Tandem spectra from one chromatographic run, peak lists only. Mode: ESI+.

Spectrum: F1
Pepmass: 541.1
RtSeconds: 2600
mz_values: [130.0, 135.0, 149.0, 159.0, 201.0, 203.0, 227.0, 255.2, 266.0, 300.1, 418.0, 454.2, 469.7, 541.1, 541.4]
intensity_values: [17, 17, 20, 13, 17, 17, 27, 22, 14, 15, 21, 14, 18, 999, 18]

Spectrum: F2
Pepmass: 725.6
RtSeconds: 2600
mz_values: [121.0, 147.0, 164.0, 184.1, 227.0, 339.3, 362.9, 430.9, 441.2, 453.2, 542.5, 543.5, 666.5, 667.5, 668.5, 681.5, 682.5, 725.6]
intensity_values: [130, 222, 475, 145, 329, 122, 126, 161, 142, 126, 620, 184, 999, 283, 199, 130, 138, 448]

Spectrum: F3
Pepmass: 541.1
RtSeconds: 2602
mz_values: [70.1, 130.0, 159.0, 167.1, 176.1, 201.0, 212.1, 221.1, 226.9, 239.0, 331.2, 426.2, 498.0, 536.2, 540.8, 541.1, 541.2, 541.4]
intensity_values: [28, 47, 32, 25, 23, 23, 20, 20, 32, 21, 27, 28, 24, 21, 21, 999, 22, 42]

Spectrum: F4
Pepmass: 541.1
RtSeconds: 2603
mz_values: [91.0, 142.9, 159.0, 171.0, 227.0, 266.0, 283.0, 360.0, 419.3, 472.0, 505.3, 538.6, 540.8, 541.1, 541.2, 541.3]
intensity_values: [15, 19, 16, 15, 36, 17, 16, 16, 16, 15, 15, 15, 15, 999, 16, 18]

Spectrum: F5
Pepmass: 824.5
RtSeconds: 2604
mz_values: [55.3, 147.0, 158.2, 159.0, 184.1, 239.2, 243.9, 350.2, 352.9, 430.9, 469.4, 566.9, 573.5, 697.5, 725.6, 756.5, 757.5, 758.6]
intensity_values: [88, 305, 96, 165, 100, 92, 80, 104, 88, 132, 96, 88, 177, 128, 84, 999, 377, 116]

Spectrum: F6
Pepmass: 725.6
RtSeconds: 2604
mz_values: [104.2, 121.1, 146.0, 164.0, 184.1, 216.9, 339.3, 362.9, 441.2, 542.5, 543.5, 666.5, 667.5, 669.5, 681.5, 682.5, 685.4, 725.6]
intensity_values: [95, 102, 95, 510, 120, 87, 186, 230, 117, 685, 179, 999, 303, 91, 204, 135, 95, 521]

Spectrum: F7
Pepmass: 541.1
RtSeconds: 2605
mz_values: [159.0, 226.9, 231.1, 299.1, 300.1, 301.1, 346.0, 397.7, 402.7, 417.0, 471.0, 502.5, 541.1, 541.3, 541.4]
intensity_values: [13, 14, 20, 14, 16, 22, 17, 17, 17, 22, 18, 18, 999, 24, 26]

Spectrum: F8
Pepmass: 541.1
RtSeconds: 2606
mz_values: [135.0, 147.0, 191.4, 201.0, 211.1, 221.2, 225.0, 226.9, 282.1, 299.1, 358.2, 386.9, 473.3, 478.5, 490.4, 527.3, 538.4, 541.1]
intensity_values: [17, 14, 16, 16, 13, 16, 29, 29, 12, 13, 13, 14, 14, 14, 16, 14, 20, 999]

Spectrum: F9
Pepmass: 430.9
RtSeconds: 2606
mz_values: [52.1, 86.5, 91.0, 159.0, 160.0, 161.0, 175.1, 197.0, 226.9, 341.4, 393.3, 429.3, 431.3]
intensity_values: [80, 80, 84, 999, 62, 80, 84, 77, 200, 77, 73, 193, 55]

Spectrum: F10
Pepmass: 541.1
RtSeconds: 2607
mz_values: [93.0, 132.6, 133.0, 135.0, 159.0, 199.1, 282.1, 303.0, 327.2, 351.1, 393.0, 514.2, 521.3, 540.8, 540.9, 541.1, 541.2, 541.3]
intensity_values: [15, 14, 14, 22, 16, 16, 18, 14, 15, 18, 16, 16, 18, 14, 25, 999, 18, 31]

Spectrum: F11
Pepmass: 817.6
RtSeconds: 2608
mz_values: [125.0, 185.1, 226.9, 226.9, 242.9, 271.0, 276.0, 294.9, 362.9, 394.3, 430.9, 477.2, 484.3, 498.9, 666.5, 725.6, 747.5, 817.6]
intensity_values: [77, 84, 70, 293, 77, 113, 77, 88, 212, 80, 91, 70, 70, 102, 84, 77, 80, 999]

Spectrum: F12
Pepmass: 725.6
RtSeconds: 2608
mz_values: [121.0, 146.0, 147.0, 164.0, 184.1, 226.9, 339.3, 362.9, 397.3, 542.5, 543.5, 544.5, 666.5, 667.5, 668.5, 681.5, 685.5, 725.6]
intensity_values: [166, 109, 151, 388, 155, 211, 238, 136, 143, 350, 181, 117, 999, 370, 245, 207, 117, 419]

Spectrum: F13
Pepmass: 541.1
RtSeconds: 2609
mz_values: [130.0, 149.0, 159.0, 167.1, 209.0, 221.1, 227.0, 271.0, 302.1, 342.7, 418.0, 471.2, 471.3, 540.9, 541.1, 541.3, 541.4]
intensity_values: [22, 19, 18, 15, 17, 16, 15, 15, 13, 17, 17, 16, 18, 18, 999, 29, 31]

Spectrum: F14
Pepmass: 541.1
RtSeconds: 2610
mz_values: [77.9, 130.0, 147.0, 159.1, 198.0, 227.0, 241.1, 242.3, 283.0, 311.1, 398.9, 537.6, 541.0, 541.1, 541.2, 541.3, 541.4, 541.4]
intensity_values: [22, 16, 31, 18, 23, 19, 15, 14, 17, 14, 15, 16, 15, 999, 21, 16, 14, 15]

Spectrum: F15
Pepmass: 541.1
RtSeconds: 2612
mz_values: [121.0, 133.0, 135.0, 159.0, 161.8, 201.0, 255.2, 266.0, 302.1, 541.1, 541.4]
intensity_values: [18, 15, 15, 21, 15, 15, 18, 17, 16, 999, 30]

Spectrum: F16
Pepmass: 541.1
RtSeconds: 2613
mz_values: [159.0, 200.9, 242.9, 243.9, 282.0, 295.2, 299.1, 301.1, 331.0, 347.0, 487.3, 527.2, 539.5, 540.9, 541.0, 541.1, 541.2, 541.4]
intensity_values: [15, 22, 11, 14, 14, 12, 21, 17, 13, 15, 12, 14, 9, 12, 9, 999, 10, 12]

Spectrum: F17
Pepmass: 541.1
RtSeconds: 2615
mz_values: [114.4, 130.0, 147.0, 149.1, 159.0, 199.0, 227.0, 284.2, 300.0, 329.5, 338.1, 363.0, 370.7, 414.8, 420.0, 435.2, 541.0, 541.1]
intensity_values: [14, 13, 15, 15, 15, 15, 13, 14, 14, 13, 15, 15, 14, 15, 13, 14, 20, 999]

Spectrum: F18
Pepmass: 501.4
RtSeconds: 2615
mz_values: [121.2, 159.0, 160.0, 161.0, 173.0, 175.0, 213.2, 226.9, 229.0, 278.7, 298.3, 327.1, 367.2, 458.4, 468.3, 499.7, 501.4]
intensity_values: [25, 372, 43, 27, 22, 48, 25, 251, 25, 26, 31, 23, 22, 23, 25, 29, 999]

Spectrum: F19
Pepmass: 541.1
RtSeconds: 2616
mz_values: [147.0, 149.0, 151.0, 159.0, 201.0, 299.1, 339.2, 371.3, 393.6, 417.0, 539.3, 540.8, 541.1, 541.4, 541.4]
intensity_values: [14, 9, 13, 12, 13, 11, 18, 13, 15, 13, 13, 15, 999, 9, 11]

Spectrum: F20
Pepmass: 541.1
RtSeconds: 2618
mz_values: [73.2, 107.0, 150.1, 159.0, 227.0, 267.1, 270.0, 312.5, 387.2, 393.3, 540.9, 541.1, 541.3, 541.4]
intensity_values: [14, 16, 14, 27, 20, 14, 14, 16, 14, 14, 12, 999, 14, 14]

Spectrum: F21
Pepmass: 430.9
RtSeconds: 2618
mz_values: [91.0, 92.0, 123.1, 152.2, 159.0, 165.1, 221.1, 226.9, 281.2, 311.3, 393.3, 429.3]
intensity_values: [69, 69, 85, 62, 999, 69, 88, 140, 65, 98, 75, 144]

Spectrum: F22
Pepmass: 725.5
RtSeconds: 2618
mz_values: [121.0, 146.0, 147.0, 159.0, 164.0, 226.9, 339.3, 362.9, 397.3, 441.2, 542.5, 543.5, 561.5, 666.5, 667.5, 668.5, 681.5, 725.6]
intensity_values: [298, 239, 281, 227, 588, 344, 172, 160, 160, 193, 416, 311, 126, 999, 407, 130, 160, 625]

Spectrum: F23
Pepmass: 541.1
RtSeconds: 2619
mz_values: [130.0, 131.0, 135.0, 165.1, 173.1, 221.1, 226.9, 242.9, 300.1, 301.1, 367.2, 408.0, 417.0, 473.3, 527.3, 541.1, 541.4]
intensity_values: [15, 13, 14, 13, 13, 13, 10, 12, 13, 19, 12, 12, 13, 12, 12, 999, 12]

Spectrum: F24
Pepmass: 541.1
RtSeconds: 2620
mz_values: [135.0, 144.9, 159.0, 223.1, 266.0, 282.1, 299.1, 301.1, 350.3, 441.4, 485.3, 519.1, 524.1, 541.0, 541.0, 541.1, 541.2, 541.3]
intensity_values: [12, 14, 20, 12, 12, 15, 12, 11, 12, 12, 12, 13, 14, 14, 15, 999, 14, 12]

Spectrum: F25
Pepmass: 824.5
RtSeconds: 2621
mz_values: [46.8, 184.1, 206.1, 227.0, 228.0, 309.0, 362.9, 475.9, 573.5, 697.5, 698.5, 699.5, 700.5, 725.6, 756.5, 757.5, 758.5, 824.5]
intensity_values: [103, 325, 82, 304, 78, 86, 144, 90, 156, 263, 119, 86, 95, 82, 999, 530, 127, 107]

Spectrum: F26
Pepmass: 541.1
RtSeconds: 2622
mz_values: [130.0, 149.1, 159.0, 226.9, 237.1, 237.1, 271.0, 274.6, 282.1, 283.0, 301.1, 340.0, 362.0, 369.6, 482.9, 525.7, 541.1, 541.4]
intensity_values: [14, 15, 13, 42, 14, 13, 13, 14, 14, 14, 16, 15, 14, 18, 15, 16, 999, 17]

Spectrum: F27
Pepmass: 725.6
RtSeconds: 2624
mz_values: [121.1, 135.1, 147.0, 164.0, 184.1, 227.0, 339.3, 390.3, 542.5, 543.5, 561.5, 583.5, 666.5, 667.5, 681.5, 682.5, 685.5, 725.5]
intensity_values: [136, 120, 179, 404, 128, 463, 117, 136, 393, 229, 124, 120, 999, 233, 117, 128, 117, 552]

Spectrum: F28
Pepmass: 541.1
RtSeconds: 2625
mz_values: [149.0, 159.0, 198.0, 205.1, 227.0, 277.2, 299.1, 301.1, 302.1, 310.9, 327.1, 343.0, 476.3, 500.9, 538.5, 538.8, 541.1, 541.2]
intensity_values: [18, 18, 17, 19, 23, 16, 14, 13, 18, 17, 18, 18, 22, 20, 16, 14, 999, 30]

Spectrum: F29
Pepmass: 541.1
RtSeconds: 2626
mz_values: [130.0, 167.0, 212.3, 253.1, 268.0, 284.0, 359.2, 365.1, 417.0, 527.7, 540.7, 541.1, 541.2, 541.3, 541.4]
intensity_values: [35, 18, 17, 19, 22, 18, 17, 18, 14, 18, 18, 999, 15, 15, 14]

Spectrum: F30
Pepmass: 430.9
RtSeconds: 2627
mz_values: [56.0, 91.0, 116.8, 158.6, 159.0, 159.4, 160.0, 171.0, 219.1, 227.0, 228.0, 311.3, 348.2, 393.3, 429.3]
intensity_values: [93, 112, 67, 80, 999, 64, 77, 61, 70, 128, 73, 61, 64, 64, 48]

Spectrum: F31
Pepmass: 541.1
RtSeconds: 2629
mz_values: [148.2, 159.0, 165.0, 167.1, 222.0, 226.9, 239.1, 266.0, 300.1, 301.1, 357.1, 361.0, 365.1, 384.2, 393.7, 510.5, 539.5, 541.1]
intensity_values: [22, 28, 21, 17, 17, 35, 17, 18, 20, 17, 22, 20, 18, 19, 19, 17, 18, 999]

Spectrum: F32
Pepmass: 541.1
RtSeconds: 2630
mz_values: [130.0, 131.0, 135.0, 159.0, 176.0, 201.0, 226.9, 273.2, 455.3, 498.4, 539.1, 539.4, 539.5, 540.9, 541.1]
intensity_values: [27, 20, 18, 24, 22, 22, 22, 22, 20, 20, 21, 21, 20, 21, 999]

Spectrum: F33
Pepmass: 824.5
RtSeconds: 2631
mz_values: [160.0, 164.0, 184.1, 227.0, 242.9, 295.0, 343.2, 437.2, 498.9, 573.5, 697.5, 698.5, 725.5, 756.5, 757.5, 758.5, 810.5, 821.5]
intensity_values: [77, 74, 74, 210, 67, 77, 74, 67, 90, 104, 210, 194, 77, 999, 404, 190, 70, 70]

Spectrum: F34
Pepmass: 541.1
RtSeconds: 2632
mz_values: [131.0, 135.0, 139.8, 159.0, 200.9, 207.0, 226.9, 254.2, 299.1, 324.4, 345.0, 474.4, 537.6, 541.1, 541.3, 541.4]
intensity_values: [22, 36, 19, 33, 19, 22, 15, 21, 18, 19, 20, 22, 20, 999, 19, 14]

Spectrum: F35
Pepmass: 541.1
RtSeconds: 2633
mz_values: [135.0, 135.1, 150.1, 159.0, 224.1, 226.1, 281.1, 301.1, 303.1, 442.4, 483.4, 484.3, 510.4, 514.0, 537.5, 541.1]
intensity_values: [34, 30, 34, 52, 27, 42, 27, 44, 27, 29, 20, 33, 26, 31, 26, 999]

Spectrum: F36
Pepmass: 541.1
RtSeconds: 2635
mz_values: [130.0, 133.0, 135.0, 159.0, 201.0, 227.0, 242.9, 246.3, 349.3, 501.4, 541.1, 541.2, 541.5]
intensity_values: [48, 31, 27, 27, 34, 47, 30, 30, 33, 27, 999, 37, 27]

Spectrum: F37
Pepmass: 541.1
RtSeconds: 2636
mz_values: [130.0, 133.0, 148.1, 159.0, 198.0, 201.0, 226.9, 267.9, 299.0, 300.1, 361.0, 438.4, 538.4, 541.0, 541.1, 541.2, 541.3, 541.4]
intensity_values: [35, 35, 35, 42, 51, 42, 71, 45, 38, 42, 40, 45, 36, 45, 999, 36, 36, 38]

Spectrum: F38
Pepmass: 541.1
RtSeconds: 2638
mz_values: [124.1, 135.0, 159.0, 198.0, 200.9, 227.0, 242.9, 299.1, 300.2, 317.2, 484.4, 526.3, 541.1, 541.5]
intensity_values: [37, 34, 30, 31, 28, 24, 35, 34, 41, 28, 31, 30, 999, 28]

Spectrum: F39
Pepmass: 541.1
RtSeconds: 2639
mz_values: [130.0, 135.0, 486.0, 486.9, 541.1, 541.4]
intensity_values: [50, 35, 36, 30, 999, 22]

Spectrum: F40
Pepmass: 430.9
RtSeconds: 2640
mz_values: [61.0, 86.6, 91.0, 96.2, 129.0, 147.0, 157.0, 158.6, 159.0, 159.1, 187.1, 227.0, 283.3, 429.3]
intensity_values: [69, 53, 100, 64, 53, 67, 55, 53, 999, 53, 58, 153, 53, 194]

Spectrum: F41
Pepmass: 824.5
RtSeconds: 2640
mz_values: [103.1, 147.0, 159.0, 184.1, 198.1, 226.9, 325.3, 378.9, 446.9, 521.4, 573.5, 697.5, 698.4, 756.5, 756.7, 757.5, 758.6, 758.7]
intensity_values: [94, 157, 90, 101, 86, 262, 94, 71, 75, 71, 75, 116, 71, 999, 90, 307, 97, 71]

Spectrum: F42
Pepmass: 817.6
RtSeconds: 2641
mz_values: [164.0, 184.1, 185.1, 226.9, 242.9, 362.9, 363.0, 380.3, 430.9, 469.9, 481.3, 553.4, 634.9, 725.6, 727.6, 746.5, 746.6, 817.6]
intensity_values: [111, 164, 102, 205, 86, 98, 82, 82, 74, 70, 78, 78, 82, 82, 78, 102, 78, 999]

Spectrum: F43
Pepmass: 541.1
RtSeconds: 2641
mz_values: [126.1, 130.0, 159.0, 225.0, 226.9, 362.9, 440.2, 475.4, 539.0, 541.0, 541.1]
intensity_values: [46, 72, 44, 46, 34, 44, 40, 44, 53, 51, 999]

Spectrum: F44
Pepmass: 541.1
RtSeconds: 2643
mz_values: [130.0, 148.9, 159.0, 200.9, 226.9, 283.0, 315.7, 538.6, 541.1]
intensity_values: [41, 39, 114, 63, 45, 43, 39, 43, 999]

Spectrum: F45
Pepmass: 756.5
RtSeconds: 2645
mz_values: [147.0, 159.0, 184.1, 226.9, 361.3, 362.9, 393.3, 441.2, 478.3, 500.3, 551.5, 552.5, 573.5, 574.5, 575.5, 697.5, 698.5, 756.6]
intensity_values: [999, 60, 843, 67, 48, 64, 97, 98, 58, 68, 220, 63, 399, 185, 51, 502, 279, 862]

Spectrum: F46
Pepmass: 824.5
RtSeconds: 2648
mz_values: [147.0, 159.0, 202.1, 226.9, 261.1, 345.1, 404.9, 406.4, 420.9, 430.9, 573.5, 574.5, 697.5, 756.6, 757.6, 758.5, 759.6, 780.5]
intensity_values: [143, 206, 73, 191, 73, 73, 92, 92, 92, 81, 77, 114, 206, 999, 162, 129, 81, 92]

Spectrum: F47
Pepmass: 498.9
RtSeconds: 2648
mz_values: [74.5, 90.0, 91.0, 100.2, 121.0, 154.0, 159.0, 160.0, 161.0, 226.9, 228.0, 339.3, 497.2]
intensity_values: [71, 78, 190, 78, 71, 78, 992, 60, 71, 999, 134, 75, 56]

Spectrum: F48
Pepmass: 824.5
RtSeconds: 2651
mz_values: [147.0, 227.0, 228.9, 242.9, 249.1, 325.3, 339.3, 378.9, 453.3, 573.5, 697.5, 698.5, 756.5, 757.6, 758.5, 820.6, 822.5, 824.5]
intensity_values: [118, 125, 92, 81, 92, 85, 88, 85, 77, 114, 310, 77, 999, 428, 96, 100, 81, 103]

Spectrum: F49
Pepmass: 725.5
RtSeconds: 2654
mz_values: [121.0, 147.0, 159.0, 164.0, 182.0, 226.9, 279.3, 339.3, 362.9, 542.5, 543.5, 561.5, 664.5, 666.5, 667.5, 669.5, 681.5, 725.5]
intensity_values: [202, 155, 139, 999, 115, 131, 131, 123, 194, 432, 190, 119, 139, 813, 412, 166, 230, 380]

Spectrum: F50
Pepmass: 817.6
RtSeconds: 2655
mz_values: [91.0, 184.1, 227.0, 271.0, 362.9, 362.9, 430.9, 455.3, 498.9, 509.3, 566.9, 709.8, 746.5, 747.5, 754.5, 755.5, 817.6, 817.8]
intensity_values: [86, 276, 253, 71, 71, 168, 75, 71, 82, 75, 78, 75, 75, 67, 82, 75, 999, 71]

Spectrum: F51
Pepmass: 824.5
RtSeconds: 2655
mz_values: [147.0, 159.0, 164.0, 165.0, 184.1, 185.1, 266.0, 301.2, 362.9, 430.9, 458.3, 697.5, 756.6, 757.6, 758.5, 758.6, 759.6, 822.5]
intensity_values: [146, 231, 93, 89, 77, 85, 97, 81, 142, 114, 81, 187, 999, 516, 93, 138, 85, 85]

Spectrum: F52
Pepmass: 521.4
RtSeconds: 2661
mz_values: [109.1, 127.1, 128.1, 155.1, 167.1, 327.3, 328.3, 337.1, 349.2, 350.2, 355.3, 356.3, 357.3, 377.3, 378.3, 385.2, 475.9, 521.4]
intensity_values: [102, 334, 108, 232, 61, 651, 141, 58, 315, 72, 999, 146, 63, 384, 75, 63, 80, 389]

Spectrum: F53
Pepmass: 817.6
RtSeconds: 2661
mz_values: [184.1, 186.1, 220.1, 227.0, 294.9, 301.2, 335.3, 369.2, 393.3, 437.2, 438.2, 481.2, 726.6, 746.5, 747.5, 747.6, 814.6, 817.6]
intensity_values: [288, 73, 73, 102, 62, 98, 77, 58, 87, 58, 69, 69, 77, 62, 69, 77, 168, 999]

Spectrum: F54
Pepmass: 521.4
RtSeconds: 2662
mz_values: [95.1, 127.1, 155.1, 239.2, 299.1, 318.2, 327.3, 328.3, 349.2, 350.2, 354.9, 355.3, 356.3, 357.3, 377.3, 378.3, 519.3, 521.4]
intensity_values: [119, 910, 395, 102, 123, 111, 850, 136, 217, 140, 106, 999, 221, 149, 442, 204, 119, 829]

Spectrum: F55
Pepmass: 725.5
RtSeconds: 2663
mz_values: [121.0, 146.0, 147.0, 164.0, 226.9, 279.3, 301.2, 339.3, 340.3, 386.2, 417.2, 542.5, 543.5, 666.5, 667.5, 668.5, 681.5, 725.5]
intensity_values: [131, 213, 163, 694, 213, 103, 99, 181, 110, 149, 103, 411, 152, 999, 344, 110, 354, 726]

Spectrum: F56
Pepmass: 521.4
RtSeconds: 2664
mz_values: [127.1, 138.1, 155.1, 156.1, 193.1, 225.0, 250.3, 253.0, 298.3, 327.3, 328.3, 349.2, 350.2, 355.3, 356.3, 357.3, 377.3, 521.4]
intensity_values: [720, 106, 268, 140, 94, 113, 136, 90, 98, 430, 400, 162, 102, 999, 219, 117, 679, 690]

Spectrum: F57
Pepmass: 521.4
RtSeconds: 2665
mz_values: [109.1, 127.1, 128.1, 155.1, 156.1, 167.1, 184.1, 196.6, 327.3, 328.3, 349.2, 355.3, 356.3, 377.3, 378.3, 379.3, 435.3, 521.4]
intensity_values: [103, 423, 58, 390, 93, 80, 65, 65, 298, 155, 285, 999, 153, 343, 145, 78, 58, 483]

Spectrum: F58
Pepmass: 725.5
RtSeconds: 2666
mz_values: [121.0, 146.0, 147.0, 164.0, 165.0, 184.1, 226.9, 387.3, 441.3, 542.5, 543.5, 561.5, 562.5, 583.5, 666.5, 667.5, 681.5, 725.5]
intensity_values: [237, 246, 213, 999, 119, 164, 217, 127, 127, 503, 237, 143, 123, 123, 704, 295, 287, 614]

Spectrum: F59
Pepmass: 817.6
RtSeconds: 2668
mz_values: [91.0, 184.1, 226.9, 271.0, 280.3, 301.2, 302.2, 319.2, 340.2, 362.9, 437.2, 437.2, 728.5, 746.5, 756.5, 759.5, 815.6, 817.6]
intensity_values: [104, 146, 135, 111, 88, 150, 85, 85, 104, 161, 223, 88, 92, 188, 119, 115, 100, 999]

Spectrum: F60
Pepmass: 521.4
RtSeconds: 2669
mz_values: [94.9, 95.1, 109.1, 123.9, 127.1, 128.1, 155.1, 266.0, 322.2, 327.3, 328.3, 349.2, 350.2, 355.2, 355.3, 356.3, 377.3, 521.4]
intensity_values: [98, 94, 94, 109, 394, 90, 240, 98, 90, 368, 176, 278, 128, 98, 999, 319, 289, 845]

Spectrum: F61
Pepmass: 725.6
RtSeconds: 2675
mz_values: [121.0, 164.0, 182.0, 184.1, 226.9, 339.3, 357.1, 365.1, 386.2, 387.2, 542.5, 543.5, 561.5, 583.5, 666.5, 667.5, 681.5, 725.6]
intensity_values: [224, 999, 143, 257, 179, 257, 143, 139, 167, 151, 542, 155, 179, 171, 718, 510, 196, 339]

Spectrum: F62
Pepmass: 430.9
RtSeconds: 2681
mz_values: [91.0, 136.1, 157.0, 158.2, 159.0, 160.0, 227.0, 309.3, 311.3, 393.3, 428.3, 429.3]
intensity_values: [140, 69, 62, 75, 999, 72, 160, 75, 91, 49, 65, 114]

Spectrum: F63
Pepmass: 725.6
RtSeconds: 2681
mz_values: [121.0, 139.0, 147.0, 164.0, 226.9, 336.9, 386.2, 542.5, 543.5, 561.5, 573.5, 666.5, 667.5, 669.5, 681.5, 681.5, 682.5, 725.5]
intensity_values: [250, 108, 127, 999, 200, 104, 138, 377, 342, 135, 127, 872, 400, 104, 242, 223, 219, 323]

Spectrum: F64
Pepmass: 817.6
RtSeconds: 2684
mz_values: [97.8, 159.0, 184.1, 185.1, 226.9, 255.1, 294.9, 362.9, 395.2, 430.9, 455.3, 632.6, 651.5, 747.5, 748.7, 755.5, 814.6, 817.6]
intensity_values: [84, 88, 139, 84, 470, 88, 168, 164, 84, 101, 88, 88, 92, 92, 122, 80, 109, 999]

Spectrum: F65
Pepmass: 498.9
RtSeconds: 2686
mz_values: [91.0, 159.0, 160.0, 165.1, 177.0, 226.9, 227.0, 228.0, 229.0, 230.9, 245.0, 298.9, 300.9, 317.1, 342.2, 467.3, 496.6, 497.3]
intensity_values: [55, 999, 86, 82, 58, 58, 956, 189, 49, 101, 70, 58, 58, 67, 64, 58, 49, 58]

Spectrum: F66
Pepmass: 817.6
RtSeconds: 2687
mz_values: [125.1, 159.0, 184.1, 198.1, 294.9, 362.9, 430.9, 437.2, 463.2, 465.2, 542.9, 566.9, 608.9, 634.9, 746.4, 746.5, 747.5, 817.6]
intensity_values: [104, 87, 398, 83, 91, 216, 120, 162, 87, 87, 83, 83, 112, 87, 83, 100, 145, 999]

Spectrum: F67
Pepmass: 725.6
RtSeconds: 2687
mz_values: [121.0, 147.0, 159.0, 164.0, 184.1, 226.9, 271.0, 279.3, 339.3, 340.3, 542.5, 543.5, 666.5, 667.5, 681.5, 682.5, 723.5, 725.5]
intensity_values: [241, 157, 131, 986, 216, 356, 199, 212, 292, 131, 660, 224, 999, 356, 300, 135, 144, 372]

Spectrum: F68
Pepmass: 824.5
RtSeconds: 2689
mz_values: [147.0, 159.0, 183.4, 227.0, 362.9, 363.9, 498.9, 551.5, 573.5, 697.5, 698.5, 699.5, 741.6, 753.6, 756.5, 757.6, 822.5, 824.5]
intensity_values: [88, 80, 84, 80, 88, 84, 130, 92, 114, 183, 156, 126, 80, 84, 999, 446, 84, 164]

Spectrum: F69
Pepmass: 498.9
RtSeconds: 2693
mz_values: [92.0, 121.0, 159.0, 160.0, 161.0, 175.0, 205.1, 208.7, 226.9, 227.9, 229.0, 249.1, 366.9, 397.3, 496.6, 497.3]
intensity_values: [59, 46, 999, 93, 62, 54, 62, 67, 765, 51, 67, 49, 51, 67, 80, 59]

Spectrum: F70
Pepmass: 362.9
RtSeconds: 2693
mz_values: [58.9, 91.0, 92.6, 132.2, 139.0, 159.0, 160.0, 161.0, 163.7, 227.0, 251.1, 297.1, 297.2, 341.1, 361.1, 361.2, 363.2, 363.3]
intensity_values: [76, 68, 80, 124, 76, 999, 64, 72, 116, 344, 164, 76, 76, 76, 88, 80, 80, 248]

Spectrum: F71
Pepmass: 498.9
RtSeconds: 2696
mz_values: [51.4, 91.0, 147.0, 149.1, 158.9, 159.0, 160.0, 161.0, 175.0, 176.5, 227.0, 227.2, 228.0, 229.0, 230.9, 345.2, 459.2, 496.4]
intensity_values: [47, 47, 54, 61, 57, 999, 45, 45, 45, 61, 645, 38, 50, 47, 45, 64, 76, 47]

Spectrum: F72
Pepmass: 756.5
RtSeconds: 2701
mz_values: [80.1, 135.0, 147.0, 159.0, 184.1, 184.2, 226.9, 239.2, 500.3, 551.5, 552.5, 573.5, 574.5, 575.5, 697.5, 698.5, 699.5, 756.5]
intensity_values: [45, 53, 999, 52, 679, 40, 53, 72, 71, 163, 44, 343, 101, 38, 399, 215, 78, 585]

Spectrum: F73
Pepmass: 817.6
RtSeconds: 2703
mz_values: [130.0, 130.2, 184.1, 185.1, 226.9, 249.3, 268.1, 271.0, 301.2, 362.9, 430.9, 449.3, 666.4, 748.5, 810.6, 814.6, 815.7, 817.6]
intensity_values: [67, 78, 280, 163, 326, 71, 78, 74, 81, 120, 120, 78, 74, 128, 71, 89, 71, 999]

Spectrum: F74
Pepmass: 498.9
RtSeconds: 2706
mz_values: [91.0, 99.4, 158.9, 159.0, 160.0, 167.1, 226.9, 227.5, 228.0, 229.0, 298.9, 337.3, 366.3, 413.4, 495.6, 496.6, 497.3]
intensity_values: [82, 60, 71, 999, 52, 60, 524, 55, 44, 76, 60, 65, 55, 63, 101, 71, 57]

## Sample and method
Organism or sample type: Homo sapiens
MS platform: maXis
Run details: method: maXis instrument, HPLC; clinical group: non-CF healthy; material: sputum
Study: CF sputum HPLC CF v non-CF maxis
Keywords: Cystic Fibrosis
